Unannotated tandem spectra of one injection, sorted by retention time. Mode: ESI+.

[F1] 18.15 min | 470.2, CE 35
mass;norm. int.
426.3;1000
308.2;256
447.6;208
452.4;197
460.6;137
262.1;128
424.3;114
451.6;100
346.4;82
367.9;76
419.5;69
434.1;64
350.0;63
356.0;58

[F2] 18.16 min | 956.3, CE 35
mass;norm. int.
794.3;1000
793.4;840
606.0;470
775.0;424
546.2;406
882.6;351
820.2;327
920.6;236
934.1;217
314.4;213
509.1;207
897.4;203
712.1;203
487.0;196

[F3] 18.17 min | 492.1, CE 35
mass;norm. int.
361.1;1000
289.1;335
330.1;147
464.1;43
363.2;40
362.1;40
345.0;23
275.1;22
199.1;21
430.2;18
446.0;15
290.2;12
474.2;12
259.3;11

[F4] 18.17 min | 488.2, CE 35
mass;norm. int.
309.1;1000
308.1;621
470.3;69
263.1;60
425.2;26
262.1;23
244.2;16
471.0;16
245.1;11

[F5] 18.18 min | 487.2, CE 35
mass;norm. int.
308.0;1000
262.1;65
469.8;39
244.1;17

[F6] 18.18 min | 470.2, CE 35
mass;norm. int.
426.2;1000
425.1;652
308.0;190
452.1;151
306.9;131
389.0;129
461.5;86
460.7;86
452.9;64
241.9;38
396.4;34
432.5;33
465.1;33
451.0;32

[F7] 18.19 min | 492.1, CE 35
mass;norm. int.
361.1;1000
289.2;306
330.0;136
464.1;45
345.0;26
363.2;25
275.2;22
362.1;21
430.2;20
199.0;15
446.0;12
259.1;11

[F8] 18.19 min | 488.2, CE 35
mass;norm. int.
309.1;1000
308.1;896
262.1;76
425.1;67
263.2;65
469.9;52
470.8;37
244.2;23
245.3;18
469.1;12

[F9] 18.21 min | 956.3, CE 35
mass;norm. int.
894.4;1000
937.5;1000
733.0;697
918.0;624
776.1;621
793.4;583
871.0;557
938.3;551
825.8;497
443.2;485
912.8;457
665.4;449
662.1;417
840.4;404

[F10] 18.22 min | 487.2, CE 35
mass;norm. int.
308.1;1000
262.1;72
469.9;26
244.2;18
469.3;12

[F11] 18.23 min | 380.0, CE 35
mass;norm. int.
311.9;1000
200.9;15

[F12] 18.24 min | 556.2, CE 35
mass;norm. int.
487.1;1000
532.4;974
475.2;936
537.5;890
536.3;764
480.7;758
436.6;740
509.8;664
347.9;509
508.3;505
523.2;500
538.6;490
520.4;482
425.3;474

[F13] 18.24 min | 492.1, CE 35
mass;norm. int.
361.0;1000
289.2;358
330.2;168
464.1;69
361.9;43
363.0;42
275.1;32
259.1;24
345.1;24
474.1;22
430.1;22
448.2;21
473.1;16
412.0;15

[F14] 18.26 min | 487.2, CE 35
mass;norm. int.
308.1;1000
262.1;64
469.8;38
244.2;21
468.8;14

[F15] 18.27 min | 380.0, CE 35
mass;norm. int.
311.9;1000
201.1;14
183.2;14
310.0;12

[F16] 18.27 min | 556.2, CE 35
mass;norm. int.
543.4;1000
539.4;955
482.8;750
493.0;717
510.1;690
394.1;642
512.0;456
348.0;454
425.0;448
535.2;433
537.8;401
362.5;357
520.1;327
406.5;307

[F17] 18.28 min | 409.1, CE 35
mass;norm. int.
247.1;1000
185.1;112
379.0;87
391.2;86
229.1;82
203.2;63
377.2;33
365.1;27
215.1;26
289.1;23
327.1;18
319.0;17
378.1;17
285.2;16

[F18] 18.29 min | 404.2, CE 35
mass;norm. int.
225.0;1000
207.1;398
242.1;59
241.3;37
180.1;24
175.2;14
386.3;12

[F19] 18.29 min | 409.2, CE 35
mass;norm. int.
247.1;1000
185.1;219
391.2;77
229.3;68
203.1;58
289.1;55
377.2;47
247.8;32
285.0;32
215.1;31
378.1;23
378.9;19
245.9;19
364.6;19

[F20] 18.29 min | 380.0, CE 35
mass;norm. int.
311.9;1000
201.1;20
183.2;16
310.0;10

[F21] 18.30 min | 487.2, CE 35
mass;norm. int.
308.0;1000
262.1;65
469.2;39
441.0;29
470.0;25
244.1;19

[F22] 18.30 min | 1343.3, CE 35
mass;norm. int.
1095.2;1000
535.0;670
1299.3;185
1257.1;141
1181.0;87
490.8;44
933.2;19
499.0;12
1325.1;11

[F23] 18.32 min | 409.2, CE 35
mass;norm. int.
247.2;1000
185.2;157
203.2;105
229.3;68
391.2;62
379.1;48
376.9;31
215.2;31
248.2;24
285.2;24
289.3;22
365.2;17
189.0;14
373.1;14

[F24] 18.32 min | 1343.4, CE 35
mass;norm. int.
1095.2;1000
535.0;747
1299.1;194
1257.2;120
1181.1;106
491.1;67
933.0;26
1325.2;20

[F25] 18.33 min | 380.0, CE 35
mass;norm. int.
311.9;1000
201.0;23
183.2;13
310.0;13

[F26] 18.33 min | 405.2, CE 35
mass;norm. int.
226.1;1000
208.1;497
225.0;451
387.0;306
207.2;297
243.0;228
370.0;112
324.9;106
346.3;95
359.2;78
230.3;74
393.5;72
361.6;71
396.3;70

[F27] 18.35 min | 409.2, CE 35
mass;norm. int.
247.1;1000
185.1;205
229.2;76
391.4;48
379.3;38
365.1;33
215.0;29
203.1;26
289.2;24
285.2;23
325.0;21
319.2;20
390.7;20
287.0;17

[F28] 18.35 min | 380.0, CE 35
mass;norm. int.
311.9;1000
201.1;11
183.2;11

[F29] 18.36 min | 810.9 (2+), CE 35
mass;norm. int.
736.3;1000
680.0;869
736.9;738
788.0;273
1164.5;269
666.0;236
722.6;195
1165.5;180
793.2;157
1065.5;106
1221.5;101
727.7;94
680.8;74
801.6;71

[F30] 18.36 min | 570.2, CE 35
mass;norm. int.
541.3;1000
541.9;329
561.4;113
505.9;102
539.6;91
552.2;56
448.7;51
548.1;45
513.6;42
482.8;38
441.3;35
408.2;33
440.3;26
449.5;23

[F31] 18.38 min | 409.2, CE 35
mass;norm. int.
247.1;1000
185.2;317
229.1;108
203.1;102
391.2;99
365.2;88
319.3;46
285.2;38
379.4;36
248.3;30
390.4;28
189.1;25
231.2;23
289.3;22

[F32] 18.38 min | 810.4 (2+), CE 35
mass;norm. int.
736.5;1000
679.8;299
680.4;211
722.6;171
788.0;170
1164.5;167
666.0;128
793.6;93
1165.5;89
1065.4;67
1221.5;65
737.4;63
727.7;50
1222.6;44

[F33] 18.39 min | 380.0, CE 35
mass;norm. int.
311.9;1000

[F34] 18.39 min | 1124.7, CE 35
mass;norm. int.
1066.6;1000
1065.6;599
1106.6;280
1105.6;138
995.6;89
994.6;44
1038.5;40
1096.7;36
1095.6;26
1037.6;24
864.4;23
863.5;19
1062.6;18
898.5;14

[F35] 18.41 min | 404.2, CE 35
mass;norm. int.
360.2;1000
359.4;198
225.0;100
386.2;70
207.2;59
318.3;54
271.3;47
342.3;44
242.3;38
333.2;38
341.7;34
369.1;32
340.1;25
247.2;24

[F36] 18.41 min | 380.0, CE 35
mass;norm. int.
312.0;1000
311.2;231
310.0;42

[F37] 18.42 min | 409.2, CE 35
mass;norm. int.
247.2;1000
185.2;803
365.1;146
391.3;140
203.2;92
229.1;88
289.1;45
287.1;38
400.3;29
390.6;27
349.2;26
377.2;26
215.1;22
223.1;21

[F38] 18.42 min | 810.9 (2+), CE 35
mass;norm. int.
736.5;1000
680.0;519
788.0;217
1164.5;167
722.5;144
666.0;127
737.4;98
793.1;88
1065.4;75
1165.5;74
727.7;66
1221.6;60
1222.6;55
680.9;53

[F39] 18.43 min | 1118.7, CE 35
mass;norm. int.
1074.3;1000
694.3;643
667.0;506
835.4;486
1038.3;405
1085.9;402
574.2;385
1031.7;279
656.9;265
1001.5;260
749.7;210
957.3;197
1066.4;135
810.0;128

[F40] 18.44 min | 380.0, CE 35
mass;norm. int.
311.9;1000

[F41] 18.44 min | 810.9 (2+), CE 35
mass;norm. int.
736.5;1000
680.0;543
1164.5;180
666.0;164
788.4;110
722.5;104
787.8;94
1165.5;93
737.4;72
1221.6;66
1065.5;60
680.9;48
1222.5;40
793.3;40

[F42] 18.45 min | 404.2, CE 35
mass;norm. int.
360.2;1000
342.1;46
226.9;38
359.1;33
318.3;30
386.1;25
243.2;20
224.4;19
316.5;18
357.8;17
228.1;17
271.2;16
340.9;14
272.2;13

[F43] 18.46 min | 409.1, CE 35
mass;norm. int.
185.1;1000
247.1;581
391.0;95
365.2;84
203.1;75
229.1;51
364.3;24
289.1;22
367.2;21
363.4;20
349.0;16
231.3;14
343.0;13
319.2;12

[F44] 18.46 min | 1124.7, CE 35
mass;norm. int.
1066.6;1000
1065.6;447
1106.6;219
1105.7;132
995.7;63
1096.6;43
994.5;40
1038.7;29
864.5;23
863.5;21
1062.7;17
1095.7;17
1037.8;17
1067.5;16

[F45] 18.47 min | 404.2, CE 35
mass;norm. int.
360.1;1000
359.2;129
386.2;87
318.1;82
358.5;61
228.1;32
227.1;30
390.1;23
272.2;22
269.6;22
376.1;21
271.0;21
366.6;20
342.2;19

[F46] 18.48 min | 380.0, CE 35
mass;norm. int.
311.9;1000
311.2;208
310.1;29

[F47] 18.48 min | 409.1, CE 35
mass;norm. int.
185.2;1000
247.0;536
203.2;82
365.2;62
390.9;61
319.2;24
349.0;14
394.2;14
363.1;13
229.3;11

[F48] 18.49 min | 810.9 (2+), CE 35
mass;norm. int.
736.3;1000
680.0;777
737.0;751
788.0;301
1164.5;263
666.0;195
1165.5;168
722.6;155
1065.3;122
793.0;119
1221.6;102
680.8;93
994.3;76
793.9;70

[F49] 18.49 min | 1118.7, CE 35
mass;norm. int.
651.3;1000
1101.0;892
1085.5;760
532.0;621
851.3;565
426.1;521
382.2;472
1044.0;421
1002.5;381
898.7;376
920.6;344
993.4;333
1034.3;268
640.4;261

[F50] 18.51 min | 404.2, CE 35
mass;norm. int.
360.3;1000
359.2;194
386.0;167
358.1;62
318.2;59
344.1;39
300.3;36
272.1;35
376.0;31
241.2;29
363.2;28
315.3;27
339.4;26
389.0;26

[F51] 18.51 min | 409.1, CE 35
mass;norm. int.
185.1;1000
247.0;585
365.1;98
203.1;87
391.0;56
319.1;30
363.2;22
201.2;20
289.2;18
349.0;16
332.9;12
394.4;11
269.7;11

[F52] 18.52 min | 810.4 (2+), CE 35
mass;norm. int.
736.5;1000
679.8;311
680.4;222
1164.5;169
722.6;142
666.0;139
787.8;134
737.5;99
1165.4;80
793.3;74
788.5;70
1065.4;70
801.5;69
1221.6;66

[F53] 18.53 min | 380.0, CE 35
mass;norm. int.
311.9;1000

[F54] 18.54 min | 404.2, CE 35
mass;norm. int.
360.2;1000
358.2;196
342.4;154
361.2;134
253.9;118
269.7;87
318.2;85
388.7;78
243.2;69
315.5;64
402.4;60
363.2;59
391.1;57
331.5;56

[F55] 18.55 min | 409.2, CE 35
mass;norm. int.
185.1;1000
247.0;629
203.1;143
289.0;103
365.0;100
391.0;67
201.1;60
363.0;52
257.1;50
202.5;43
349.1;42
319.2;31
394.3;28
226.1;27

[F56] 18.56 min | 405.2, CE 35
mass;norm. int.
387.9;1000
226.1;772
225.1;615
387.1;567
207.1;227
208.2;223
361.2;150
360.2;97
243.1;86
315.0;82
386.3;67
359.1;55
396.0;54
302.4;53

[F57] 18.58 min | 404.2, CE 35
mass;norm. int.
360.3;1000
359.5;643
386.1;529
396.0;411
217.3;329
225.3;293
404.0;278
372.0;226
272.0;221
316.1;209
298.3;200
188.4;194
165.8;185
315.1;179

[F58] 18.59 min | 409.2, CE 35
mass;norm. int.
247.1;1000
185.2;790
203.2;634
289.1;255
349.4;216
391.2;210
201.1;179
319.2;130
327.1;108
373.3;79
257.1;72
363.1;69
400.0;62
305.2;60

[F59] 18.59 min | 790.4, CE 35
mass;norm. int.
772.1;1000
404.4;330
698.1;317
669.0;305
774.7;293
475.0;246
708.9;219
745.9;176
509.4;171
601.3;168
353.4;164
711.7;148
548.3;147
728.1;145

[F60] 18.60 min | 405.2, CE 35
mass;norm. int.
226.1;1000
387.7;861
225.1;702
208.2;380
386.9;257
207.2;250
361.2;224
242.9;202
359.4;150
397.0;103
302.0;78
315.2;74
377.0;70
241.6;60

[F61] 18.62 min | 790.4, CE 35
mass;norm. int.
771.9;1000
628.2;592
709.2;585
730.2;548
630.7;442
626.1;380
432.4;379
656.5;362
507.0;352
752.7;329
485.2;324
527.1;315
404.1;303
308.8;289

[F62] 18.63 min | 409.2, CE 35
mass;norm. int.
247.1;1000
203.1;498
185.1;323
289.2;201
349.1;197
319.3;180
201.0;109
255.1;102
391.2;93
176.0;91
229.1;86
363.0;86
328.1;67
365.2;67

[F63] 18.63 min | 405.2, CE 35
mass;norm. int.
226.0;1000
387.6;618
225.1;575
208.2;310
207.1;224
324.2;120
386.6;114
242.9;78
361.2;62
241.9;60
360.1;57
315.2;49
369.5;30
370.2;28

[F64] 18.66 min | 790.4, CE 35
mass;norm. int.
723.2;1000
596.5;817
772.4;675
746.2;641
599.7;637
738.5;476
623.1;474
281.5;439
780.8;436
761.4;344
598.0;332
628.2;325
725.2;301
403.4;285

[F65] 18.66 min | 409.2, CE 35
mass;norm. int.
247.1;1000
185.2;435
203.2;420
201.2;177
349.3;109
319.2;92
289.2;78
355.7;53
363.2;48
327.5;46
352.5;42
381.3;37
390.1;36
356.7;26

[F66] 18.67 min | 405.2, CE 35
mass;norm. int.
226.0;1000
387.5;676
225.1;578
208.2;381
207.1;221
242.9;115
361.2;99
315.6;54
369.3;49
242.1;48
324.2;42
359.2;40
347.0;39
289.2;36

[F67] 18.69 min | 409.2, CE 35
mass;norm. int.
247.0;1000
185.1;264
203.2;174
349.0;101
289.0;83
391.1;73
201.2;54
363.3;45
229.2;42
319.2;40
145.3;24
176.3;22
327.0;20
236.4;19

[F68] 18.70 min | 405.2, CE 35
mass;norm. int.
387.1;1000
225.5;759
361.1;596
208.2;420
396.0;398
359.0;385
226.3;353
346.7;310
301.2;279
360.1;276
373.1;266
295.2;253
369.8;214
324.6;213

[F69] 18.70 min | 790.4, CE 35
mass;norm. int.
721.5;1000
729.3;867
772.3;812
663.7;699
765.5;669
746.1;618
699.9;533
708.6;494
715.2;489
727.0;453
629.7;446
682.4;438
705.0;411
707.0;407

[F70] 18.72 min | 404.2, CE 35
mass;norm. int.
360.2;1000
396.4;313
225.1;224
300.1;183
386.2;145
359.0;117
323.1;98
353.9;90
326.4;89
245.4;77
376.1;77
156.2;70
376.9;66
198.3;66

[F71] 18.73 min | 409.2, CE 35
mass;norm. int.
247.1;1000
185.2;331
203.2;195
349.2;130
319.2;122
363.1;114
289.2;106
391.4;85
390.8;45
322.4;33
385.4;31
201.2;30
400.3;29
381.3;29

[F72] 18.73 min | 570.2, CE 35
mass;norm. int.
541.4;1000
561.6;156
548.4;72
539.4;62
483.1;56
505.8;51
491.7;50
552.0;32
542.2;25
449.0;24
408.3;23
440.2;23
540.1;20
449.8;16

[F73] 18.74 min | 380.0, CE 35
mass;norm. int.
311.9;1000

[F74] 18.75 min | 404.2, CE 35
mass;norm. int.
360.1;1000
386.0;886
207.2;246
242.1;232
359.1;205
382.8;177
358.1;174
317.5;168
394.7;146
303.6;135
299.0;121
362.9;117
212.0;108
376.8;106

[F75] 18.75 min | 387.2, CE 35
mass;norm. int.
329.2;1000
343.2;696
207.2;661
213.2;384
225.1;364
369.2;333
315.0;317
377.8;290
224.5;233
363.0;232
378.6;215
297.8;208
370.1;172
305.4;170

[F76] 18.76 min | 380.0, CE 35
mass;norm. int.
311.9;1000
309.9;14

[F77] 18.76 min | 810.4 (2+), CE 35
mass;norm. int.
736.5;1000
680.0;536
1164.4;190
788.1;148
666.0;124
722.6;120
737.3;103
1165.5;86
793.2;79
680.9;68
1065.4;67
1221.5;63
994.3;40
1222.7;38

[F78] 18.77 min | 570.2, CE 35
mass;norm. int.
541.5;1000
561.6;127
505.9;122
539.5;96
552.2;48
408.4;47
491.9;47
440.5;42
548.1;34
449.3;30
524.1;30
458.2;25
548.8;22
553.2;18

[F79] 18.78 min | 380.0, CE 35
mass;norm. int.
311.8;1000
310.0;16

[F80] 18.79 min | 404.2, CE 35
mass;norm. int.
360.3;1000
359.6;355
386.3;251
376.4;205
358.0;180
388.7;179
367.3;153
372.3;145
385.5;132
316.3;119
339.8;118
348.1;109
299.6;99
301.9;97

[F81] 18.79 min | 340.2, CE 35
mass;norm. int.
249.1;1000
248.4;266
322.8;201
322.2;123
231.0;113
321.5;43
145.2;33
178.1;32
265.9;25
207.2;17

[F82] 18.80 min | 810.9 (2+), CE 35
mass;norm. int.
736.5;1000
680.4;311
679.8;251
722.6;161
1164.5;150
666.0;138
787.7;129
1165.5;100
788.5;88
1065.5;83
1221.5;80
737.5;78
727.6;58
792.7;55

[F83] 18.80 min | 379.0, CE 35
mass;norm. int.
310.9;1000
309.9;285

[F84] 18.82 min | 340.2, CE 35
mass;norm. int.
249.0;1000
322.5;280
248.3;204
231.1;98
145.1;34
321.5;20
266.1;19
230.5;16
178.1;11
304.8;11

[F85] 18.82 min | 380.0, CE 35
mass;norm. int.
311.9;1000
310.1;20

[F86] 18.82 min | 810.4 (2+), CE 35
mass;norm. int.
736.5;1000
680.0;525
788.1;160
1164.5;153
666.1;150
722.6;124
1165.5;107
1065.4;83
793.1;80
1221.6;77
737.4;76
1066.5;44
994.4;42
681.0;38

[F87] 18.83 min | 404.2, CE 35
mass;norm. int.
360.2;1000
394.7;288
386.0;202
359.1;138
357.9;114
318.1;110
346.9;88
373.1;64
366.4;61
319.2;56
393.0;55
373.9;55
330.8;49
312.1;46

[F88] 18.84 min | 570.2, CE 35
mass;norm. int.
541.2;1000
541.9;348
561.5;118
506.0;109
440.5;65
408.5;63
540.0;55
482.7;51
539.2;43
449.0;43
513.8;43
552.1;40
548.3;39
492.0;38

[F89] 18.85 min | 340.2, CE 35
mass;norm. int.
249.0;1000
322.6;322
248.4;303
231.1;110
145.1;49
321.6;47
266.1;31
230.5;17
207.1;14
127.1;13
178.1;12
305.1;11

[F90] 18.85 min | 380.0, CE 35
mass;norm. int.
311.9;1000
310.0;13

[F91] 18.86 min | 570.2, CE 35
mass;norm. int.
541.3;1000
541.9;506
561.3;132
449.1;99
506.1;91
539.9;70
483.0;66
561.9;51
408.2;43
491.7;41
539.3;36
480.4;27
435.2;23
552.1;23

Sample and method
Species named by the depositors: Arabidopsis thaliana
Instrument: LTQ-FT (Thermo Fisher Scientific)
Sample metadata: tissue: leaf; organism: Arabidopsis thaliana; genotype: wild-type; isolate: KDRI2022_SE20_AT0001
Study: Arabidopsis thaliana leaf metabolite analysis for a software test
Accession: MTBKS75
